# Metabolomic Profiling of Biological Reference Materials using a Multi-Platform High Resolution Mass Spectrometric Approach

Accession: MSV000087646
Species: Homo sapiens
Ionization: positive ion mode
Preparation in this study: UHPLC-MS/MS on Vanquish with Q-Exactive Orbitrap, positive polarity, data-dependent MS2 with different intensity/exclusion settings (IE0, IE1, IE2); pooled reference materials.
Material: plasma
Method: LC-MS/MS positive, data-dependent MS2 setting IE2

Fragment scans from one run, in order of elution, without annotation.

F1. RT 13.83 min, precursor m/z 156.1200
(77.0416,10.54) (93.0366,5.33) (105.0729,100.00) (133.1041,33.89)

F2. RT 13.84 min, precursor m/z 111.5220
(70.9417,4.83) (88.0040,89.89) (89.0017,58.45) (97.0094,100.00) (98.0070,73.24) (106.0145,11.78) (107.0123,8.72) (109.0275,9.45)

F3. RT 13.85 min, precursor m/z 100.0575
(59.0313,16.92) (61.0106,13.01) (62.9898,8.53) (75.0259,12.29) (77.0416,100.00) (79.0209,20.63) (81.0002,8.21) (93.0365,36.11) (95.0157,7.41) (100.0575,19.75)

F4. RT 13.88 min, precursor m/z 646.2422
(104.1068,30.32) (184.0730,100.00) (646.2432,12.77)

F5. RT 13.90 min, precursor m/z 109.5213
(77.9985,5.98) (86.0062,4.06) (87.0039,100.00) (96.0092,22.38)

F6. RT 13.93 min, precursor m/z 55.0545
(53.0025,20.70) (53.0389,37.86) (55.0545,100.00)

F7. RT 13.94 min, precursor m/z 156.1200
(77.0416,10.04) (93.0365,4.60) (105.0729,100.00) (133.1041,32.42)

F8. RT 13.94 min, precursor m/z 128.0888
(59.0313,7.39) (62.9898,13.00) (75.0259,5.95) (77.0416,100.00) (79.0209,4.21) (81.0001,13.45) (93.0365,37.26) (96.9949,5.61) (105.0729,99.12) (128.0889,8.39)

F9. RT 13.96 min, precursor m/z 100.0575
(59.0313,15.55) (61.0106,12.51) (62.9898,5.44) (75.0260,13.21) (77.0416,100.00) (79.0209,21.42) (81.0001,8.56) (93.0365,39.94) (95.0156,5.99) (100.0575,17.47)

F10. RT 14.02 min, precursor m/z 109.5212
(87.0039,100.00) (96.0091,30.08)

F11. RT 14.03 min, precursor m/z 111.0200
(87.0040,6.45) (88.0040,65.28) (97.0094,100.00) (106.0147,14.59)

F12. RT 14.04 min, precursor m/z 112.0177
(70.9418,6.02) (88.0040,6.01) (89.0018,81.59) (97.0093,11.07) (98.0071,100.00) (107.0124,12.57) (110.0255,5.50)

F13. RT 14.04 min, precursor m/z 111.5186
(70.0650,5.60) (70.9418,7.19) (88.0040,64.06) (89.0018,35.96) (97.0094,100.00) (98.0071,80.18) (106.0148,19.89) (107.0122,15.93)

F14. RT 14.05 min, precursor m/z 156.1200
(72.9370,29.32) (73.9374,10.31) (77.0416,8.03) (90.9475,20.67) (91.9481,6.20) (92.0781,5.28) (92.0831,7.24) (93.0365,5.30) (105.0729,100.00) (113.9636,34.67) (114.9652,28.78) (131.9741,20.48) (132.9765,24.80) (133.1041,30.35)

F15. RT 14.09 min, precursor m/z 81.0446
(53.0388,11.71) (54.0058,4.36) (54.0341,100.00) (79.0541,27.29) (81.0447,50.49)

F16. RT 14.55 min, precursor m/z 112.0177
(85.1038,5.07) (89.0019,63.09) (97.0096,6.24) (98.0071,100.00) (107.0125,14.54)

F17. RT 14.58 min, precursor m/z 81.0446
(54.0341,70.56) (79.0541,44.88) (81.0448,100.00)

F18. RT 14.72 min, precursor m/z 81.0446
(54.0341,100.00) (79.0540,67.38) (81.0449,78.92)

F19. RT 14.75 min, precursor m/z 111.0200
(88.0041,65.77) (97.0094,100.00) (106.0147,9.77) (109.0275,4.79)

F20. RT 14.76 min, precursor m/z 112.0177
(57.9509,4.53) (88.0040,7.60) (89.0017,67.58) (97.0094,5.25) (98.0071,100.00) (107.0124,8.75) (110.0260,4.19)

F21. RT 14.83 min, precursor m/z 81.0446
(50.9661,29.38) (54.0341,84.19) (79.0540,77.62) (81.0451,100.00)

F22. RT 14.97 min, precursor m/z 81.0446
(50.0222,6.98) (54.0341,100.00) (79.0542,18.10) (81.0450,66.50)

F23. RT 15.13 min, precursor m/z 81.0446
(53.9573,4.53) (54.0341,100.00) (79.0542,10.40) (81.0450,41.21)

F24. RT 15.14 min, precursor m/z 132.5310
(86.0963,6.24) (88.0040,7.78) (89.0019,70.65) (97.0095,7.82) (98.0071,100.00) (107.0123,9.77) (110.0253,4.42) (117.9593,20.31) (118.9674,5.27)

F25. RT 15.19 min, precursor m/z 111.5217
(70.0652,11.88) (71.0604,4.64) (88.0041,74.76) (89.0018,52.44) (97.0094,100.00) (98.0071,75.20) (106.0145,12.24) (107.0125,10.72)

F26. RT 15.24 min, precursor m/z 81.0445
(54.0341,100.00) (79.0541,9.13) (81.0450,44.77)

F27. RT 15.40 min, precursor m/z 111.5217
(57.9351,4.26) (88.0041,81.64) (89.0018,59.18) (97.0094,100.00) (98.0071,71.83) (106.0145,13.62) (107.0123,8.15) (109.0276,8.37)

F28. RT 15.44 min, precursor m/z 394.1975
(189.0156,22.02) (271.0935,35.91) (353.1715,100.00)

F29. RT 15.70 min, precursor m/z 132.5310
(79.9964,4.05) (86.0962,5.47) (88.0041,7.82) (89.0018,95.26) (97.0095,14.66) (98.0071,100.00) (107.0126,14.94) (110.0254,4.62) (117.9591,21.46) (118.9673,6.07)

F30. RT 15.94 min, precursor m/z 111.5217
(57.9349,4.53) (78.9988,4.57) (88.0041,84.33) (89.0018,56.20) (97.0094,100.00) (98.0071,67.63) (106.0148,12.59) (107.0123,7.18) (109.0274,5.83)

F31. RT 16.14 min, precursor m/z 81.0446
(54.0341,100.00) (79.0542,9.94) (81.0452,35.89)

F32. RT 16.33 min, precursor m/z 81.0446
(54.0341,85.19) (62.0411,15.10) (79.0540,32.32) (81.0453,100.00)

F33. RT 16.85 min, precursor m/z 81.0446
(54.0341,100.00) (81.0448,40.41)

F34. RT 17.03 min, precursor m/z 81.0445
(54.0341,100.00) (79.0540,4.36) (81.0447,46.51)

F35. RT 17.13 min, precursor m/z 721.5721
(184.0732,48.75) (185.0764,9.48) (337.2345,10.88) (721.5726,100.00)

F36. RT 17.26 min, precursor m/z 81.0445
(54.0341,100.00) (79.0538,19.08) (81.0451,84.17)

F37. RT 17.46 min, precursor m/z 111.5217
(88.0041,57.62) (89.0018,44.24) (97.0094,100.00) (98.0071,74.22) (106.0146,14.95) (107.0123,9.43) (109.0275,4.21)

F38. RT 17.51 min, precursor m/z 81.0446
(52.9963,6.59) (54.0341,100.00) (79.0542,10.43) (81.0452,46.67)

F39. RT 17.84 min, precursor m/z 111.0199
(88.0040,81.35) (97.0094,100.00) (106.0147,17.53) (109.0276,4.99)

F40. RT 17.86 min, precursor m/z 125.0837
(84.0444,100.00) (98.9839,89.91)

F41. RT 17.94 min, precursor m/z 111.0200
(57.9351,4.00) (88.0041,62.26) (97.0094,100.00) (106.0147,11.40)

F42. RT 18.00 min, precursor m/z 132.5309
(62.9292,39.67) (89.0018,5.65) (90.9764,100.00) (98.0072,6.45) (121.9659,28.88)

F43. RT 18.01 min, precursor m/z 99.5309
(55.0545,100.00) (57.9350,56.74) (72.0808,90.53) (81.0698,30.05) (83.0853,97.51) (88.0040,25.17) (97.0094,47.97)

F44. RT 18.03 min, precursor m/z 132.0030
(62.9292,8.80) (78.9985,5.29) (88.0041,100.00) (89.0017,58.79) (97.0094,96.83) (98.0070,60.01) (106.0146,9.19) (107.0123,6.25) (109.0274,7.26) (115.9638,24.84) (116.9720,7.37) (117.9593,14.07) (121.9659,8.45) (122.0190,6.42)

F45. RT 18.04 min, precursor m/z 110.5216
(72.9370,4.87) (77.9983,4.28) (87.0039,100.00) (88.0040,34.38) (96.0092,28.83) (97.0094,46.19) (106.0147,7.04)

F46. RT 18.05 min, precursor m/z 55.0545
(51.0230,1.94) (53.0025,22.23) (53.0389,39.35) (55.0545,100.00)

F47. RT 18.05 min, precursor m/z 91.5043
(50.0154,4.35) (52.0185,100.00) (59.9304,10.78) (65.0261,9.91) (66.0214,4.37) (89.0018,19.90)

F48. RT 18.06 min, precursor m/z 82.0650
(56.9650,100.00) (58.9981,4.68) (71.0291,23.33) (80.0343,13.94) (82.0652,4.06)

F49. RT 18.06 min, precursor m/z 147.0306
(64.9273,9.48) (122.0190,4.06) (123.9642,52.83) (124.0147,100.00) (128.9505,8.76) (142.0252,16.81) (147.0308,6.10)

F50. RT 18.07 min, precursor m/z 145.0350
(62.9292,16.02) (97.0075,4.56) (99.0439,8.92) (103.9553,5.14) (121.9659,100.00) (122.0190,66.06)

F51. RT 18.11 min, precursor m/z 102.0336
(56.9650,100.00) (61.0398,9.44) (79.0177,25.88) (87.0677,18.93) (88.0230,27.93) (97.0073,4.62)

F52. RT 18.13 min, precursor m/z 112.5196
(55.9346,11.74) (70.9418,100.00) (70.9578,38.62) (71.9293,55.08) (71.9402,45.87) (88.9522,63.87) (88.9682,20.85) (89.0018,79.05) (89.9506,11.74) (90.0005,18.30) (98.0071,93.41) (99.0058,19.75) (106.9629,16.15) (107.0123,14.55)

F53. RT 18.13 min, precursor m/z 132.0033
(72.9370,100.00) (88.0041,23.60) (89.0017,15.26) (90.9031,34.23) (90.9475,67.19) (97.0094,25.73) (98.0070,18.54) (99.0031,19.12) (108.9137,5.66) (108.9581,16.11) (113.9635,61.33) (115.9638,4.78) (122.0190,40.16)

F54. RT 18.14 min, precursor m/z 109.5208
(72.9370,4.35) (87.0039,100.00) (96.0091,29.91)

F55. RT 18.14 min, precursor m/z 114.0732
(72.9370,100.00) (90.9475,37.28) (108.9581,5.83)

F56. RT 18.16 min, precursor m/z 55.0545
(51.0233,1.78) (53.0025,23.53) (53.0389,37.83) (55.0545,100.00)

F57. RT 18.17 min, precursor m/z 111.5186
(55.9346,6.29) (70.9418,100.00) (70.9578,43.75) (88.0041,73.88) (88.9522,53.27) (88.9683,19.75) (89.0018,51.42) (97.0094,86.62) (98.0071,57.23) (106.0147,13.46) (106.9628,10.83) (107.0125,5.42)

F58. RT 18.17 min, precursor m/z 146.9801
(64.9274,4.00) (123.9642,29.35) (124.0148,100.00) (128.9505,18.46) (142.0253,15.14)

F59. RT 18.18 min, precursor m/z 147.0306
(55.9347,4.45) (64.9274,4.27) (123.9643,29.96) (124.0148,100.00) (128.9505,18.97) (142.0254,16.26) (147.0307,4.60)

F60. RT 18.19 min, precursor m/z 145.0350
(62.9292,7.43) (97.0075,6.65) (99.0439,11.45) (121.9659,48.61) (122.0191,100.00)

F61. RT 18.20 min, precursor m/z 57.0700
(53.0025,100.00)

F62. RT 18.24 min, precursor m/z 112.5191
(55.9347,7.18) (70.0287,7.75) (70.9418,100.00) (70.9578,27.73) (71.9293,45.17) (71.9402,77.20) (88.9522,66.36) (88.9682,17.82) (89.0018,45.21) (89.9506,15.32) (90.0006,10.32) (98.0071,60.64) (99.0057,13.46) (106.9627,13.29)

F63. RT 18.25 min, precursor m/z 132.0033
(72.9371,100.00) (88.0041,8.98) (89.0017,6.05) (90.9031,13.48) (90.9475,67.72) (97.0093,13.09) (98.0071,6.76) (99.0031,10.78) (108.9581,17.19) (113.9635,58.89) (122.0190,21.09)

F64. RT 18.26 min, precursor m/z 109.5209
(86.0062,4.53) (87.0040,100.00) (96.0092,29.96)

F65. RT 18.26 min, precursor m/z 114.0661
(72.9371,100.00) (90.9476,36.23) (108.9582,5.20)

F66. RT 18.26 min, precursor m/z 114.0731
(72.9371,100.00) (90.9476,34.64) (108.9582,4.96)

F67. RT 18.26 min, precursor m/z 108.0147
(68.9426,4.21) (81.0447,32.76) (85.0067,100.00) (88.0041,6.04) (94.0120,33.35) (97.0093,9.45) (106.0302,4.55)

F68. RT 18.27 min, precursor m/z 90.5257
(50.0154,5.25) (56.9650,100.00) (57.9351,12.95) (71.9292,5.09) (72.0807,34.67) (72.9371,33.98) (74.9376,4.13) (88.0040,23.32)

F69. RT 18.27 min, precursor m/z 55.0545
(53.0025,19.46) (53.0388,35.18) (55.0545,100.00)

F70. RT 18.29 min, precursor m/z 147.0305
(55.9346,7.51) (64.9273,5.65) (88.9683,4.80) (97.0074,4.02) (123.9642,33.40) (124.0147,100.00) (128.9505,30.83) (142.0253,16.00) (147.0305,4.22)

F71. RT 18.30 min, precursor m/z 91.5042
(50.0154,6.94) (52.0185,100.00) (56.9650,8.33) (65.0261,6.99) (66.0213,4.78) (72.9372,10.24) (89.0017,12.27)

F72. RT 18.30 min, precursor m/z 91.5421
(50.0154,5.00) (52.0185,100.00) (56.9650,7.17) (59.9304,6.55) (64.0183,4.22) (65.0261,9.45) (66.0214,5.04) (72.9370,12.56) (89.0019,11.84)

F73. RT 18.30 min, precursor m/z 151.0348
(68.9426,27.49) (68.9626,16.76) (86.9927,11.41) (87.0038,59.38) (96.0091,11.52) (100.0242,28.86) (105.0031,19.46) (110.0084,12.48) (118.0348,19.62) (128.0190,100.00) (130.9667,12.74) (141.9597,9.56) (146.0298,23.69) (148.9768,30.47)

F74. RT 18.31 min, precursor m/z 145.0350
(62.9291,8.58) (97.0075,6.13) (99.0438,11.08) (121.9659,49.44) (122.0190,100.00)

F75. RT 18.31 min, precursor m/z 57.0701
(53.0025,100.00)

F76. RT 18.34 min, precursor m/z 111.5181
(55.9346,5.32) (70.9417,100.00) (70.9578,27.71) (88.0040,45.39) (88.9521,57.37) (88.9681,16.13) (89.0017,31.54) (97.0094,46.75) (98.0070,35.86) (106.0146,6.02) (106.9627,13.26)

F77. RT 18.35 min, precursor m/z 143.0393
(72.9370,7.95) (73.9374,5.47) (79.0178,9.92) (88.0230,13.70) (90.9477,6.97) (97.0075,18.25) (113.9637,4.79) (114.9664,9.74) (118.9673,8.67) (119.9678,9.90) (120.0234,100.00) (132.9762,6.02)

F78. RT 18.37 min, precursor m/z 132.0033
(72.9370,100.00) (88.0040,4.79) (90.9030,10.73) (90.9475,63.38) (97.0093,6.05) (98.0070,4.03) (99.0030,7.05) (108.9581,16.48) (113.9635,58.06) (122.0191,13.81)

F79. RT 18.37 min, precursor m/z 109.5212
(72.9370,4.01) (77.9984,4.52) (86.0062,4.62) (87.0039,100.00) (96.0091,31.96)

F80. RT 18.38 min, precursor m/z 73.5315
(55.0545,100.00) (59.5212,6.38) (71.0290,4.69)

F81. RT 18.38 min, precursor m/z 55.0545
(51.0232,1.76) (53.0025,20.35) (53.0389,39.11) (55.0545,100.00)

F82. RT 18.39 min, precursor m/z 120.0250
(54.0401,4.19) (61.0033,3.87) (61.9280,6.50) (78.9304,70.21) (78.9968,5.75) (88.0038,5.97) (96.9410,40.62) (97.0075,78.86) (102.0130,5.26) (102.0913,12.43) (114.9513,6.34) (120.0234,100.00)

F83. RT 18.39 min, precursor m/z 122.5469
(56.9650,10.51) (58.9980,5.25) (72.9370,5.42) (77.0083,5.15) (79.0177,17.48) (82.0136,14.61) (88.0230,22.78) (90.9475,4.31) (100.0242,100.00) (118.0347,56.25)

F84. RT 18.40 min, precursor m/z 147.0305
(55.9346,8.91) (64.9273,6.31) (88.9682,6.60) (123.9642,46.88) (124.0147,100.00) (128.9505,39.06) (142.0253,17.48) (147.0307,5.39)

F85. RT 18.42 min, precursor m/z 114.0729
(72.9370,100.00) (90.9475,37.45) (108.9581,4.79)

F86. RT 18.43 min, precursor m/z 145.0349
(62.9292,8.64) (97.0075,6.23) (99.0439,12.54) (121.9659,54.64) (122.0190,100.00)

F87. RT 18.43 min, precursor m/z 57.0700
(53.0025,100.00)

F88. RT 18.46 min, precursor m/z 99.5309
(55.0545,5.80) (56.9650,10.30) (57.9350,22.72) (71.0490,4.12) (72.9370,8.54) (87.0039,6.13) (88.0041,78.61) (90.9475,4.36) (97.0094,100.00)

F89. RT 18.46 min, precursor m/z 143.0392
(72.9371,7.33) (90.9473,6.00) (97.0075,21.46) (102.0130,4.03) (113.9633,5.13) (114.9651,10.88) (118.9674,10.03) (119.9679,8.34) (120.0234,100.00) (132.9755,7.16)

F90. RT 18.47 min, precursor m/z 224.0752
(116.9660,28.32) (139.9823,36.62) (155.9746,31.57) (156.9834,12.24) (156.9971,95.46) (159.0127,14.50) (159.9689,27.25) (177.9563,24.40) (185.0290,11.07) (197.0285,23.72) (199.0440,100.00) (200.9722,48.85) (201.0591,33.98) (224.0754,11.15)

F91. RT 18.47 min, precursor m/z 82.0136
(53.0025,5.67) (56.9650,100.00) (58.9980,13.15) (71.0291,82.08) (77.0082,11.92) (80.0343,40.14)
